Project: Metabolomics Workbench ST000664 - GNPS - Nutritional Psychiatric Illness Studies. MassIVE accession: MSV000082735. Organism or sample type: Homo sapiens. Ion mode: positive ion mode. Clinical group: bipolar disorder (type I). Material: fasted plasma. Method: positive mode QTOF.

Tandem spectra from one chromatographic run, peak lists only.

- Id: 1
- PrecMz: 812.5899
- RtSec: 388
| mz | rel. int. |
| --- | --- |
| 184.0739 | 106 |
| 185.0769 | 32 |
| 186.0776 | 33 |
| 341.3062 | 12 |
| 627.5353 | 128 |
| 753.4763 | 7 |
| 754.5708 | 9 |
| 782.5745 | 10 |
| 808.5781 | 21 |
| 812.5971 | 1000 |

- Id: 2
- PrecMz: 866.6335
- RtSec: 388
| mz | rel. int. |
| --- | --- |
| 184.0739 | 109 |
| 808.5839 | 1000 |
| 866.6372 | 162 |

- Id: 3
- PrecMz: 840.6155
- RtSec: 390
| mz | rel. int. |
| --- | --- |
| 184.0742 | 120 |
| 782.5706 | 1000 |
| 840.6196 | 194 |

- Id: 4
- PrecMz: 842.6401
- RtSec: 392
| mz | rel. int. |
| --- | --- |
| 184.0734 | 118 |
| 784.5821 | 1000 |
| 842.6347 | 141 |

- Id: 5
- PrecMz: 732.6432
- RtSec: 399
| mz | rel. int. |
| --- | --- |
| 184.0736 | 1000 |
| 185.0770 | 246 |
| 714.5991 | 62 |

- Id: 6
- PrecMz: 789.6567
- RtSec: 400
| mz | rel. int. |
| --- | --- |
| 184.0735 | 288 |
| 730.4808 | 210 |
| 731.6050 | 1000 |
| 789.6465 | 216 |

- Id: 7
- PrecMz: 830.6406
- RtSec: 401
| mz | rel. int. |
| --- | --- |
| 184.0735 | 121 |
| 647.4968 | 47 |
| 771.4884 | 54 |
| 772.5839 | 1000 |

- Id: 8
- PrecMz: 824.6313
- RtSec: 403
| mz | rel. int. |
| --- | --- |
| 184.0736 | 166 |
| 766.5737 | 1000 |

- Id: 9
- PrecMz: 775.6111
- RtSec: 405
| mz | rel. int. |
| --- | --- |
| 184.0734 | 570 |
| 385.2730 | 925 |
| 386.2773 | 1000 |
| 390.2778 | 443 |
| 391.2796 | 364 |
| 634.5281 | 527 |
| 760.5856 | 494 |
| 761.5884 | 349 |
| 772.5844 | 380 |
| 773.5911 | 330 |

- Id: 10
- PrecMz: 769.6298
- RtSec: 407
| mz | rel. int. |
| --- | --- |
| 184.0743 | 687 |
| 185.0770 | 119 |
| 760.5842 | 1000 |
| 761.5867 | 924 |
| 762.5892 | 56 |

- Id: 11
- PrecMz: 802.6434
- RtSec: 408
| mz | rel. int. |
| --- | --- |
| 184.0733 | 153 |
| 744.5849 | 1000 |
| 802.6354 | 174 |

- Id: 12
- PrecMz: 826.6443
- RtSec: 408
| mz | rel. int. |
| --- | --- |
| 184.0744 | 137 |
| 768.5885 | 1000 |
| 826.6391 | 144 |

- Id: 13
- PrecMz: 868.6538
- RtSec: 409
| mz | rel. int. |
| --- | --- |
| 184.0740 | 103 |
| 810.5979 | 1000 |
| 868.6498 | 172 |

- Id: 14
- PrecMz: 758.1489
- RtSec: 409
| mz | rel. int. |
| --- | --- |
| 184.0734 | 1000 |

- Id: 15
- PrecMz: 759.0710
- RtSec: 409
| mz | rel. int. |
| --- | --- |
| 184.0735 | 1000 |
| 185.0758 | 96 |

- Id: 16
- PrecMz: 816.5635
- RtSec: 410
| mz | rel. int. |
| --- | --- |
| 184.0737 | 252 |
| 633.5255 | 99 |
| 757.5110 | 316 |
| 758.5657 | 1000 |

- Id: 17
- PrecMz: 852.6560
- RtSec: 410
| mz | rel. int. |
| --- | --- |
| 184.0735 | 114 |
| 794.6062 | 1000 |
| 852.6586 | 125 |

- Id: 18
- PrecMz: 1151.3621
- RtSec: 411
| mz | rel. int. |
| --- | --- |
| 184.0714 | 78 |
| 723.5026 | 68 |
| 760.5815 | 982 |
| 761.5870 | 137 |
| 782.5665 | 1000 |
| 783.5705 | 115 |
| 1151.3606 | 361 |

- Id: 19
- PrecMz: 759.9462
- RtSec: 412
| mz | rel. int. |
| --- | --- |
| 124.9999 | 50 |
| 184.0732 | 1000 |
| 185.0763 | 46 |
| 758.1439 | 70 |

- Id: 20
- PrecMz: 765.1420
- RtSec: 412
| mz | rel. int. |
| --- | --- |
| 184.0732 | 1000 |
| 185.0762 | 378 |
| 186.0776 | 367 |
| 187.0790 | 123 |
| 579.5298 | 349 |
| 580.5391 | 553 |
| 735.5852 | 92 |
| 750.5280 | 110 |
| 760.5863 | 146 |
| 760.6040 | 64 |

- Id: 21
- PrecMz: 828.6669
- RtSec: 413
| mz | rel. int. |
| --- | --- |
| 184.0731 | 577 |
| 770.6028 | 1000 |

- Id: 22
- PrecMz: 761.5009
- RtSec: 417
| mz | rel. int. |
| --- | --- |
| 184.0736 | 1000 |
| 185.0767 | 280 |
| 759.1392 | 75 |

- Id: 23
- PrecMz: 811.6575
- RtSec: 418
| mz | rel. int. |
| --- | --- |
| 125.0002 | 78 |
| 184.0731 | 1000 |
| 185.0758 | 412 |
| 808.9959 | 180 |

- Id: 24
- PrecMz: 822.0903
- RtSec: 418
| mz | rel. int. |
| --- | --- |
| 184.0724 | 1000 |
| 185.0769 | 146 |
| 649.5105 | 119 |
| 786.6012 | 98 |
| 787.5992 | 141 |
| 808.5762 | 99 |
| 809.5707 | 101 |
| 810.5984 | 572 |
| 811.5994 | 717 |
| 822.0827 | 167 |

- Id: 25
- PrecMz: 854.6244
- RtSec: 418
| mz | rel. int. |
| --- | --- |
| 184.0733 | 130 |
| 795.6071 | 9 |
| 796.6105 | 111 |
| 810.5875 | 6 |
| 854.6220 | 1000 |

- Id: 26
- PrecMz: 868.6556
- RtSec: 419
| mz | rel. int. |
| --- | --- |
| 184.0737 | 108 |
| 810.5989 | 1000 |
| 868.6514 | 150 |

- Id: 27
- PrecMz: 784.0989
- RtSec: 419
| mz | rel. int. |
| --- | --- |
| 184.0726 | 1000 |
| 185.0767 | 51 |
| 762.5969 | 41 |
| 763.5862 | 41 |
| 782.5679 | 63 |

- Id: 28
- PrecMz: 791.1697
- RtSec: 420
| mz | rel. int. |
| --- | --- |
| 184.0728 | 906 |
| 185.0753 | 382 |
| 186.0767 | 289 |
| 187.0813 | 87 |
| 605.5422 | 69 |
| 606.5511 | 76 |
| 629.5973 | 64 |
| 761.5967 | 121 |
| 786.5895 | 63 |
| 787.6016 | 1000 |

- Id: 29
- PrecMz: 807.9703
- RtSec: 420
| mz | rel. int. |
| --- | --- |
| 184.0732 | 477 |
| 185.0759 | 46 |
| 625.5156 | 96 |
| 749.5059 | 118 |
| 786.5991 | 868 |
| 787.6013 | 1000 |
| 788.6067 | 193 |

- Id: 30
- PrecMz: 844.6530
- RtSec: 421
| mz | rel. int. |
| --- | --- |
| 184.0733 | 116 |
| 786.5984 | 1000 |
| 844.6520 | 131 |

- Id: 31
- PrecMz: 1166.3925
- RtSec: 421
| mz | rel. int. |
| --- | --- |
| 184.0732 | 78 |
| 760.5850 | 399 |
| 786.6004 | 1000 |
| 787.6052 | 131 |

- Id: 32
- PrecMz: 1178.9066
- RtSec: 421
| mz | rel. int. |
| --- | --- |
| 184.0726 | 74 |
| 760.5842 | 121 |
| 761.5769 | 61 |
| 786.5991 | 1000 |
| 787.6012 | 106 |
| 810.5955 | 149 |
| 811.6057 | 92 |
| 1178.8890 | 59 |

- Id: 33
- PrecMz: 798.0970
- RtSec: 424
| mz | rel. int. |
| --- | --- |
| 184.0730 | 525 |
| 185.0766 | 43 |
| 625.5157 | 127 |
| 626.5182 | 92 |
| 749.5088 | 165 |
| 750.5125 | 130 |
| 786.5989 | 1000 |
| 787.6025 | 891 |
| 798.0899 | 204 |

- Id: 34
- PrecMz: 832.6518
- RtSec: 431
| mz | rel. int. |
| --- | --- |
| 184.0738 | 137 |
| 649.5161 | 156 |
| 773.5076 | 198 |
| 774.6001 | 1000 |

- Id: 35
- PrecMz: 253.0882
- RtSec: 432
| mz | rel. int. |
| --- | --- |
| 59.0632 | 427 |
| 116.9683 | 591 |
| 134.9786 | 55 |
| 195.0373 | 1000 |
| 253.0915 | 132 |

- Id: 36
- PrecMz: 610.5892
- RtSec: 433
| mz | rel. int. |
| --- | --- |
| 59.0634 | 547 |
| 264.2686 | 51 |
| 534.5251 | 105 |
| 552.5375 | 26 |
| 610.5876 | 1000 |

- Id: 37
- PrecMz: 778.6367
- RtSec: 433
| mz | rel. int. |
| --- | --- |
| 184.0738 | 150 |
| 385.2757 | 133 |
| 386.2784 | 262 |
| 387.2807 | 172 |
| 389.3053 | 50 |
| 392.2931 | 80 |
| 393.2957 | 120 |
| 394.2980 | 61 |
| 637.5490 | 171 |
| 720.5895 | 1000 |

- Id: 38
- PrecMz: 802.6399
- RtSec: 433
| mz | rel. int. |
| --- | --- |
| 184.0734 | 200 |
| 744.5897 | 1000 |
| 802.6287 | 642 |

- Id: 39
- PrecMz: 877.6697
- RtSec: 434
| mz | rel. int. |
| --- | --- |
| 184.0729 | 113 |
| 812.6248 | 66 |
| 818.5924 | 43 |
| 819.6089 | 1000 |

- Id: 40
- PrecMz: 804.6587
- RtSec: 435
| mz | rel. int. |
| --- | --- |
| 184.0742 | 145 |
| 253.0895 | 108 |
| 746.6074 | 1000 |
| 804.6580 | 150 |

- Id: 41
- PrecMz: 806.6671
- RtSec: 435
| mz | rel. int. |
| --- | --- |
| 184.0730 | 410 |
| 747.6122 | 115 |
| 748.6126 | 1000 |
| 806.6743 | 102 |

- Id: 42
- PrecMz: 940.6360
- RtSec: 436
| mz | rel. int. |
| --- | --- |
| 184.0735 | 104 |
| 746.6066 | 1000 |
| 940.6368 | 248 |

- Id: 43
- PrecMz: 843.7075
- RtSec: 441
| mz | rel. int. |
| --- | --- |
| 184.0734 | 185 |
| 785.6533 | 1000 |
| 843.7027 | 121 |

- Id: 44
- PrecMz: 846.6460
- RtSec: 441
| mz | rel. int. |
| --- | --- |
| 184.0736 | 183 |
| 788.6155 | 1000 |
| 846.6430 | 631 |

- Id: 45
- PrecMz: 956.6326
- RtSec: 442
| mz | rel. int. |
| --- | --- |
| 184.0731 | 104 |
| 762.6012 | 1000 |
| 956.6277 | 277 |

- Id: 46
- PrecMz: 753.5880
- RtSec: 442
| mz | rel. int. |
| --- | --- |
| 203.1782 | 53 |
| 308.2996 | 52 |
| 361.2730 | 914 |
| 362.2764 | 1000 |
| 392.2917 | 655 |
| 393.2950 | 573 |
| 484.2827 | 74 |
| 485.2830 | 105 |
| 612.5414 | 693 |
| 735.5468 | 92 |

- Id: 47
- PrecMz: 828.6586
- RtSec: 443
| mz | rel. int. |
| --- | --- |
| 184.0723 | 168 |
| 385.2740 | 126 |
| 444.3221 | 79 |
| 770.6036 | 1000 |

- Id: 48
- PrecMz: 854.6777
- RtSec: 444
| mz | rel. int. |
| --- | --- |
| 184.0726 | 114 |
| 796.6185 | 1000 |
| 854.6703 | 135 |

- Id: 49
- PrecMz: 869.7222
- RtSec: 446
| mz | rel. int. |
| --- | --- |
| 184.0731 | 170 |
| 811.6654 | 1000 |
| 869.7183 | 130 |

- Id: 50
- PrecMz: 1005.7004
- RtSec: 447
| mz | rel. int. |
| --- | --- |
| 184.0731 | 124 |
| 811.6664 | 1000 |
| 1005.6958 | 156 |

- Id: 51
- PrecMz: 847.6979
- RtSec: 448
| mz | rel. int. |
| --- | --- |
| 184.0734 | 105 |
| 788.6138 | 85 |
| 789.6174 | 1000 |

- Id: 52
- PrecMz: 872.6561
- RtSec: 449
| mz | rel. int. |
| --- | --- |
| 184.0733 | 202 |
| 814.6304 | 988 |
| 872.6540 | 1000 |

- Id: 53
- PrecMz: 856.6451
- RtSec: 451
| mz | rel. int. |
| --- | --- |
| 184.0733 | 163 |
| 797.6276 | 35 |
| 798.6317 | 659 |
| 856.6428 | 1000 |

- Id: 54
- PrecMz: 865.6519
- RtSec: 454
| mz | rel. int. |
| --- | --- |
| 184.0734 | 116 |
| 185.0772 | 16 |
| 806.5762 | 8 |
| 807.5733 | 131 |
| 865.6492 | 1000 |

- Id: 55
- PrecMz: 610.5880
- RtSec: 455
| mz | rel. int. |
| --- | --- |
| 59.0627 | 46 |
| 311.2584 | 664 |
| 339.2884 | 699 |
| 355.0702 | 125 |
| 575.5026 | 1000 |
| 593.5113 | 115 |

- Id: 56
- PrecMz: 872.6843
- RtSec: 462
| mz | rel. int. |
| --- | --- |
| 184.0727 | 148 |
| 814.6313 | 1000 |

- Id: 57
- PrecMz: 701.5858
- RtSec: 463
| mz | rel. int. |
| --- | --- |
| 59.0625 | 230 |
| 184.0700 | 61 |
| 437.2679 | 24 |
| 603.5151 | 28 |
| 616.5031 | 35 |
| 685.4266 | 89 |
| 685.4576 | 15 |
| 701.5827 | 1000 |

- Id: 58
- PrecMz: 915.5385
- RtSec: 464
| mz | rel. int. |
| --- | --- |
| 195.0356 | 109 |
| 253.0889 | 313 |
| 721.5063 | 1000 |
| 857.4836 | 58 |
| 915.5355 | 100 |

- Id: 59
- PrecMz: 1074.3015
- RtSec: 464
| mz | rel. int. |
| --- | --- |
| 355.0679 | 85 |
| 356.0703 | 86 |
| 357.0657 | 99 |
| 371.1005 | 103 |
| 429.0823 | 89 |
| 445.1228 | 108 |
| 686.4338 | 100 |
| 880.4728 | 108 |
| 1039.2573 | 103 |
| 1074.3055 | 1000 |

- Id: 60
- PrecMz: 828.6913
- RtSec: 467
| mz | rel. int. |
| --- | --- |
| 184.0736 | 373 |
| 630.6060 | 203 |
| 638.5774 | 50 |
| 648.6234 | 542 |
| 666.6370 | 1000 |
| 768.5234 | 142 |
| 770.6024 | 910 |
| 776.6037 | 88 |
| 810.6678 | 426 |
| 821.6520 | 225 |

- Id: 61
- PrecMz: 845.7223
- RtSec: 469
| mz | rel. int. |
| --- | --- |
| 184.0738 | 197 |
| 787.6678 | 1000 |
| 845.7214 | 135 |

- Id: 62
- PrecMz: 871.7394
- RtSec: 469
| mz | rel. int. |
| --- | --- |
| 184.0738 | 175 |
| 813.6827 | 1000 |
| 871.7367 | 130 |

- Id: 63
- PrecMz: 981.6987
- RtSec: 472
| mz | rel. int. |
| --- | --- |
| 184.0735 | 131 |
| 787.6677 | 1000 |
| 981.6966 | 227 |

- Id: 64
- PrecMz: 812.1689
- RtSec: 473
| mz | rel. int. |
| --- | --- |
| 184.0731 | 1000 |
| 750.5737 | 242 |
| 751.5801 | 191 |
| 776.5917 | 219 |
| 777.5916 | 185 |
| 787.6678 | 794 |
| 788.6685 | 620 |
| 809.6503 | 967 |
| 810.6536 | 938 |
| 812.1622 | 401 |

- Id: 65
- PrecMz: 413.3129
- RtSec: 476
| mz | rel. int. |
| --- | --- |
| 148.8905 | 39 |
| 162.9474 | 131 |
| 232.9820 | 356 |
| 250.9951 | 68 |
| 264.2688 | 62 |
| 293.0049 | 449 |
| 311.0126 | 92 |
| 353.0259 | 50 |
| 404.3069 | 209 |
| 413.3117 | 1000 |

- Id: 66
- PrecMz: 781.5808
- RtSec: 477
| mz | rel. int. |
| --- | --- |
| 184.0727 | 12 |
| 361.2746 | 110 |
| 362.2773 | 102 |
| 420.3231 | 64 |
| 421.3300 | 69 |
| 485.2833 | 11 |
| 598.4899 | 14 |
| 640.5751 | 64 |
| 722.5441 | 11 |
| 781.5897 | 1000 |

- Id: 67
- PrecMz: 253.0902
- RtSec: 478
| mz | rel. int. |
| --- | --- |
| 59.0627 | 446 |
| 116.9683 | 687 |
| 134.9782 | 52 |
| 195.0363 | 1000 |
| 253.0899 | 127 |

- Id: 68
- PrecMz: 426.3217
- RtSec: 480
| mz | rel. int. |
| --- | --- |
| 162.9474 | 66 |
| 166.0666 | 26 |
| 180.9619 | 26 |
| 184.0764 | 31 |
| 262.2544 | 56 |
| 264.2723 | 64 |
| 376.3972 | 26 |
| 417.3135 | 176 |
| 417.8278 | 42 |
| 426.3205 | 1000 |

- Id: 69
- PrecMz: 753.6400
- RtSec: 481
| mz | rel. int. |
| --- | --- |
| 321.2077 | 147 |
| 377.2317 | 81 |
| 633.4761 | 442 |
| 693.4986 | 1000 |
| 694.5092 | 58 |
| 723.5931 | 59 |
| 724.0831 | 48 |
| 753.6360 | 327 |

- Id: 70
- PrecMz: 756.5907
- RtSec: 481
| mz | rel. int. |
| --- | --- |
| 184.0733 | 51 |
| 322.3496 | 40 |
| 337.2755 | 329 |
| 420.3207 | 171 |
| 460.2716 | 58 |
| 615.5764 | 152 |
| 617.5034 | 24 |
| 636.4794 | 25 |
| 696.4700 | 32 |
| 756.5820 | 1000 |

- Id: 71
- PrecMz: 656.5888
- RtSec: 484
| mz | rel. int. |
| --- | --- |
| 59.0627 | 168 |
| 281.0191 | 83 |
| 309.0467 | 150 |
| 383.2973 | 107 |
| 591.3824 | 219 |
| 621.4332 | 114 |
| 621.5394 | 58 |
| 638.6048 | 57 |
| 639.4380 | 58 |
| 656.5973 | 1000 |

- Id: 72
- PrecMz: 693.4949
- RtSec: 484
| mz | rel. int. |
| --- | --- |
| 295.1951 | 104 |
| 321.2100 | 401 |
| 339.2175 | 74 |
| 377.2368 | 97 |
| 633.4763 | 517 |
| 635.5033 | 25 |
| 693.4973 | 1000 |

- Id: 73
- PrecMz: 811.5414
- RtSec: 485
| mz | rel. int. |
| --- | --- |
| 184.0739 | 293 |
| 217.0173 | 417 |
| 262.2541 | 92 |
| 263.2578 | 54 |
| 613.6138 | 92 |
| 617.5116 | 1000 |
| 631.6220 | 302 |
| 752.5873 | 102 |
| 793.6755 | 759 |
| 811.5403 | 484 |

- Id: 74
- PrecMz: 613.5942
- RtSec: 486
| mz | rel. int. |
| --- | --- |
| 313.2743 | 264 |
| 314.2779 | 271 |
| 339.2901 | 245 |
| 340.2937 | 314 |
| 578.5222 | 1000 |
| 596.5333 | 74 |

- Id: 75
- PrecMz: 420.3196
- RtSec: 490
| mz | rel. int. |
| --- | --- |
| 162.9469 | 151 |
| 171.1397 | 22 |
| 222.0197 | 30 |
| 226.1958 | 26 |
| 264.2646 | 34 |
| 325.0444 | 66 |
| 385.3538 | 54 |
| 403.1401 | 23 |
| 411.3142 | 220 |
| 420.3210 | 1000 |

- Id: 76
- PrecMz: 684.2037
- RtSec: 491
| mz | rel. int. |
| --- | --- |
| 207.0335 | 21 |
| 221.0854 | 32 |
| 281.0530 | 31 |
| 341.0175 | 154 |
| 355.0700 | 114 |
| 359.0329 | 20 |
| 400.9888 | 21 |
| 415.0366 | 22 |
| 429.0886 | 269 |
| 684.2009 | 1000 |

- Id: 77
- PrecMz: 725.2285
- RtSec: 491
| mz | rel. int. |
| --- | --- |
| 59.0627 | 216 |
| 427.0002 | 185 |
| 427.0131 | 226 |
| 445.0114 | 117 |
| 603.0325 | 566 |
| 621.0154 | 69 |
| 621.0422 | 475 |
| 621.0782 | 109 |
| 643.5068 | 101 |
| 725.2239 | 1000 |

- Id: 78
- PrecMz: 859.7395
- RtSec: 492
| mz | rel. int. |
| --- | --- |
| 184.0738 | 169 |
| 801.6833 | 1000 |
| 859.7302 | 258 |

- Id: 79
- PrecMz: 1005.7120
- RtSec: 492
| mz | rel. int. |
| --- | --- |
| 219.1738 | 523 |
| 255.1393 | 539 |
| 311.2009 | 1000 |
| 367.2625 | 228 |
| 714.4466 | 173 |
| 811.6424 | 202 |
| 820.4838 | 494 |
| 876.5558 | 844 |
| 932.5810 | 243 |
| 932.6183 | 935 |

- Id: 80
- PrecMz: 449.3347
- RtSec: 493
| mz | rel. int. |
| --- | --- |
| 59.0634 | 1000 |
| 195.0409 | 236 |
| 197.0417 | 238 |
| 253.1031 | 94 |
| 254.9809 | 70 |
| 255.1218 | 165 |
| 391.3136 | 87 |
| 419.3238 | 241 |
| 419.8011 | 121 |
| 420.3215 | 211 |

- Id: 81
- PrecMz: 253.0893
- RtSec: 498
| mz | rel. int. |
| --- | --- |
| 59.0632 | 447 |
| 116.9685 | 736 |
| 134.9789 | 59 |
| 195.0369 | 1000 |
| 253.0929 | 106 |

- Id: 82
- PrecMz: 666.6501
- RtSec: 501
| mz | rel. int. |
| --- | --- |
| 59.0619 | 50 |
| 311.2914 | 77 |
| 318.2976 | 23 |
| 369.3412 | 31 |
| 369.3579 | 67 |
| 630.6039 | 52 |
| 631.5613 | 130 |
| 648.6289 | 176 |
| 649.5249 | 17 |
| 666.6423 | 1000 |

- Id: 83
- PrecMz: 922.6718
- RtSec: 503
| mz | rel. int. |
| --- | --- |
| 184.0737 | 38 |
| 654.6072 | 27 |
| 778.6092 | 175 |
| 837.6828 | 626 |
| 840.6839 | 30 |
| 864.6786 | 165 |
| 922.6633 | 1000 |

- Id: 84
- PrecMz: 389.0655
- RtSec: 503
| mz | rel. int. |
| --- | --- |
| 116.9684 | 284 |
| 195.0363 | 1000 |
| 371.0540 | 222 |
| 389.0657 | 70 |

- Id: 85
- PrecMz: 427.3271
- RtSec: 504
| mz | rel. int. |
| --- | --- |
| 118.9182 | 18 |
| 162.9478 | 118 |
| 184.0732 | 17 |
| 222.0185 | 59 |
| 240.0255 | 27 |
| 264.2680 | 113 |
| 344.9895 | 27 |
| 376.3806 | 41 |
| 418.3229 | 264 |
| 427.3288 | 1000 |

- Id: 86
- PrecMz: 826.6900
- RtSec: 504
| mz | rel. int. |
| --- | --- |
| 184.0735 | 363 |
| 654.6169 | 164 |
| 778.6073 | 320 |
| 815.6981 | 1000 |
| 816.7062 | 81 |

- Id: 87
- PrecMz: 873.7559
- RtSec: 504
| mz | rel. int. |
| --- | --- |
| 184.0735 | 174 |
| 815.7000 | 1000 |
| 873.7565 | 164 |

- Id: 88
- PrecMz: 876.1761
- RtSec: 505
| mz | rel. int. |
| --- | --- |
| 184.0731 | 862 |
| 654.6261 | 100 |
| 816.7028 | 195 |
| 817.7033 | 1000 |
| 818.6907 | 129 |
| 837.6635 | 110 |
| 837.6965 | 157 |
| 838.6940 | 156 |
| 846.1744 | 197 |
| 876.1808 | 523 |

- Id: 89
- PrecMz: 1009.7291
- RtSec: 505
| mz | rel. int. |
| --- | --- |
| 184.0729 | 116 |
| 815.6976 | 1000 |
| 1009.7255 | 238 |

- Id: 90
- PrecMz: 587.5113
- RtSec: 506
| mz | rel. int. |
| --- | --- |
| 59.0628 | 306 |
| 195.0359 | 79 |
| 217.0212 | 29 |
| 313.2724 | 82 |
| 314.2743 | 62 |
| 321.2088 | 28 |
| 370.3705 | 30 |
| 552.4792 | 58 |
| 552.5096 | 143 |
| 587.5157 | 1000 |

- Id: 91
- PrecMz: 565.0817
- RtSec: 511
| mz | rel. int. |
| --- | --- |
| 195.0354 | 253 |
| 310.9938 | 43 |
| 329.0069 | 104 |
| 371.0555 | 1000 |
| 565.0867 | 89 |

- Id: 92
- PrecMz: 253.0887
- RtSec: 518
| mz | rel. int. |
| --- | --- |
| 59.0629 | 427 |
| 116.9683 | 710 |
| 134.9783 | 56 |
| 195.0367 | 1000 |
| 253.0892 | 115 |

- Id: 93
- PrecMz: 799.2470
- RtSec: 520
| mz | rel. int. |
| --- | --- |
| 59.0623 | 96 |
| 217.0177 | 407 |
| 393.0357 | 37 |
| 411.0468 | 840 |
| 587.0537 | 147 |
| 605.0786 | 300 |
| 799.2476 | 1000 |

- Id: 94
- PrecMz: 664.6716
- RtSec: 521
| mz | rel. int. |
| --- | --- |
| 59.0636 | 151 |
| 278.2893 | 59 |
| 496.2670 | 65 |
| 552.3274 | 60 |
| 629.5270 | 157 |
| 629.5497 | 91 |
| 646.6393 | 548 |
| 646.6807 | 83 |
| 647.5381 | 120 |
| 664.6686 | 1000 |

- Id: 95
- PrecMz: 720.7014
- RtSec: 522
| mz | rel. int. |
| --- | --- |
| 59.0621 | 107 |
| 184.0738 | 63 |
| 369.3502 | 24 |
| 579.5327 | 272 |
| 644.6185 | 19 |
| 703.5465 | 19 |
| 720.6953 | 1000 |

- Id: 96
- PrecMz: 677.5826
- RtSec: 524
| mz | rel. int. |
| --- | --- |
| 59.0619 | 198 |
| 280.2670 | 27 |
| 547.4384 | 165 |
| 547.4609 | 59 |
| 579.5262 | 201 |
| 579.5579 | 47 |
| 617.1592 | 13 |
| 617.1844 | 76 |
| 659.6502 | 122 |
| 677.5846 | 1000 |

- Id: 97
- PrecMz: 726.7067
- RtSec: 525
| mz | rel. int. |
| --- | --- |
| 59.0623 | 131 |
| 370.3487 | 53 |
| 425.3272 | 55 |
| 453.3459 | 60 |
| 453.3627 | 57 |
| 611.5458 | 66 |
| 668.6095 | 109 |
| 668.6385 | 120 |
| 685.4224 | 61 |
| 726.7002 | 1000 |

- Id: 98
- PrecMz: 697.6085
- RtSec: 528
| mz | rel. int. |
| --- | --- |
| 59.0621 | 53 |
| 293.2107 | 105 |
| 294.2118 | 56 |
| 311.2242 | 107 |
| 312.2251 | 49 |
| 369.3511 | 635 |
| 370.3535 | 1000 |
| 680.5687 | 188 |
| 697.6022 | 571 |

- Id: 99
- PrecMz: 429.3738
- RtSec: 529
| mz | rel. int. |
| --- | --- |
| 163.1119 | 51 |
| 165.0908 | 218 |
| 177.0910 | 29 |
| 195.0360 | 126 |
| 205.1239 | 38 |
| 219.1342 | 27 |
| 329.0128 | 33 |
| 371.0543 | 256 |
| 383.3356 | 60 |
| 429.3721 | 1000 |

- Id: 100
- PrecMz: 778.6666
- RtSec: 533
| mz | rel. int. |
| --- | --- |
| 221.0486 | 151 |
| 237.0436 | 72 |
| 473.3288 | 224 |
| 489.3279 | 37 |
| 491.3446 | 52 |
| 725.6231 | 53 |
| 743.6219 | 797 |
| 761.6369 | 121 |
| 778.6585 | 1000 |

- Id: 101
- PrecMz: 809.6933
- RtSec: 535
| mz | rel. int. |
| --- | --- |
| 59.0631 | 94 |
| 184.0734 | 253 |
| 432.3494 | 70 |
| 433.3581 | 62 |
| 626.5216 | 126 |
| 626.5814 | 265 |
| 647.5540 | 82 |
| 749.6154 | 1000 |
| 750.5815 | 733 |
| 773.5595 | 64 |

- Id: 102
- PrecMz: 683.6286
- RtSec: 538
| mz | rel. int. |
| --- | --- |
| 59.0624 | 747 |
| 383.3145 | 462 |
| 384.3224 | 639 |
| 385.3480 | 747 |
| 386.3506 | 771 |
| 409.3284 | 361 |
| 410.3247 | 328 |
| 578.5208 | 1000 |
| 665.6595 | 833 |
| 672.6270 | 960 |

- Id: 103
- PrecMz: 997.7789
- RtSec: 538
| mz | rel. int. |
| --- | --- |
| 429.3723 | 819 |
| 430.3832 | 110 |
| 445.3680 | 405 |
| 488.4272 | 44 |
| 503.4165 | 52 |
| 935.5620 | 42 |
| 939.7122 | 51 |
| 997.7861 | 1000 |

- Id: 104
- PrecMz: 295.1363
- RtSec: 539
| mz | rel. int. |
| --- | --- |
| 116.9682 | 478 |
| 134.9777 | 68 |
| 195.0360 | 909 |
| 237.0845 | 1000 |
| 295.1340 | 41 |

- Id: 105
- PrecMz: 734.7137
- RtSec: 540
| mz | rel. int. |
| --- | --- |
| 59.0627 | 83 |
| 184.0732 | 231 |
| 517.4138 | 28 |
| 609.2481 | 55 |
| 635.6491 | 26 |
| 669.3616 | 59 |
| 674.6379 | 43 |
| 699.5748 | 33 |
| 716.6646 | 22 |
| 734.7070 | 1000 |

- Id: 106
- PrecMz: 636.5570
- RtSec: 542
| mz | rel. int. |
| --- | --- |
| 161.0962 | 260 |
| 203.1053 | 267 |
| 219.1006 | 116 |
| 275.1633 | 88 |
| 276.1696 | 96 |
| 473.3941 | 356 |
| 529.4600 | 1000 |
| 545.4561 | 391 |
| 546.4569 | 126 |
| 618.6238 | 196 |

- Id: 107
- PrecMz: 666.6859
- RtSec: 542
| mz | rel. int. |
| --- | --- |
| 59.0627 | 106 |
| 278.2843 | 147 |
| 279.2850 | 151 |
| 311.2949 | 61 |
| 369.3519 | 205 |
| 630.6254 | 87 |
| 631.5443 | 79 |
| 646.6426 | 70 |
| 648.6548 | 1000 |
| 666.6781 | 801 |

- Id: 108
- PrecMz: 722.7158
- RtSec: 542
| mz | rel. int. |
| --- | --- |
| 59.0627 | 121 |
| 278.2824 | 14 |
| 369.3452 | 12 |
| 369.3650 | 6 |
| 581.5334 | 13 |
| 607.5610 | 22 |
| 646.6491 | 32 |
| 704.6934 | 35 |
| 705.5001 | 68 |
| 722.7125 | 1000 |

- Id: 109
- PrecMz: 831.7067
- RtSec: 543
| mz | rel. int. |
| --- | --- |
| 184.0737 | 124 |
| 185.0759 | 20 |
| 221.0789 | 6 |
| 281.0584 | 8 |
| 355.0724 | 41 |
| 429.0923 | 9 |
| 577.1254 | 9 |
| 772.5369 | 7 |
| 773.5900 | 6 |
| 831.7018 | 1000 |

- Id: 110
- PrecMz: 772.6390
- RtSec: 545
| mz | rel. int. |
| --- | --- |
| 184.0719 | 298 |
| 221.0856 | 213 |
| 369.1180 | 143 |
| 567.4701 | 242 |
| 597.4893 | 305 |
| 623.5382 | 168 |
| 643.4895 | 201 |
| 653.5543 | 243 |
| 687.6427 | 384 |
| 699.5556 | 1000 |

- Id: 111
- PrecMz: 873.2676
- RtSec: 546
| mz | rel. int. |
| --- | --- |
| 59.0623 | 59 |
| 184.0730 | 49 |
| 195.0354 | 14 |
| 815.6845 | 10 |
| 815.7433 | 6 |
| 856.7148 | 16 |
| 873.2651 | 1000 |

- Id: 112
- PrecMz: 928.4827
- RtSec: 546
| mz | rel. int. |
| --- | --- |
| 59.0618 | 20 |
| 745.6643 | 6 |
| 817.5164 | 9 |
| 843.4122 | 26 |
| 849.5176 | 6 |
| 869.6328 | 21 |
| 870.4229 | 53 |
| 901.4706 | 135 |
| 928.4758 | 1000 |

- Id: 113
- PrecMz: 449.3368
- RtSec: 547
| mz | rel. int. |
| --- | --- |
| 59.0629 | 1000 |
| 195.0348 | 140 |
| 197.0439 | 53 |
| 254.0969 | 80 |
| 255.0964 | 100 |
| 344.9262 | 70 |
| 387.0868 | 74 |
| 431.4181 | 104 |
| 449.3426 | 870 |

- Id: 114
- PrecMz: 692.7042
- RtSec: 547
| mz | rel. int. |
| --- | --- |
| 59.0630 | 113 |
| 264.2711 | 17 |
| 369.3473 | 10 |
| 616.6441 | 26 |
| 634.6316 | 20 |
| 657.5625 | 53 |
| 657.5958 | 33 |
| 675.5724 | 20 |
| 686.6352 | 14 |
| 692.6988 | 1000 |

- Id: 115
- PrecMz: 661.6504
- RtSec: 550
| mz | rel. int. |
| --- | --- |
| 346.3398 | 65 |
| 360.3495 | 74 |
| 626.6123 | 1000 |
| 661.6503 | 88 |

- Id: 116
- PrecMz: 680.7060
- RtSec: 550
| mz | rel. int. |
| --- | --- |
| 59.0632 | 81 |
| 369.3496 | 214 |
| 439.2000 | 52 |
| 495.2663 | 186 |
| 551.3252 | 231 |
| 607.3887 | 263 |
| 620.5197 | 72 |
| 645.5628 | 90 |
| 663.4504 | 1000 |
| 680.6978 | 545 |

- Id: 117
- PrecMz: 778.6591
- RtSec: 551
| mz | rel. int. |
| --- | --- |
| 221.0481 | 198 |
| 237.0427 | 81 |
| 461.2985 | 50 |
| 473.3268 | 244 |
| 491.3434 | 62 |
| 619.5077 | 74 |
| 725.6099 | 87 |
| 743.6189 | 982 |
| 761.6326 | 240 |
| 778.6551 | 1000 |

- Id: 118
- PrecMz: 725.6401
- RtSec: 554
| mz | rel. int. |
| --- | --- |
| 59.0626 | 166 |
| 195.0382 | 10 |
| 531.2788 | 7 |
| 542.4896 | 23 |
| 666.4808 | 30 |
| 667.6773 | 8 |
| 708.5140 | 10 |
| 725.6393 | 1000 |
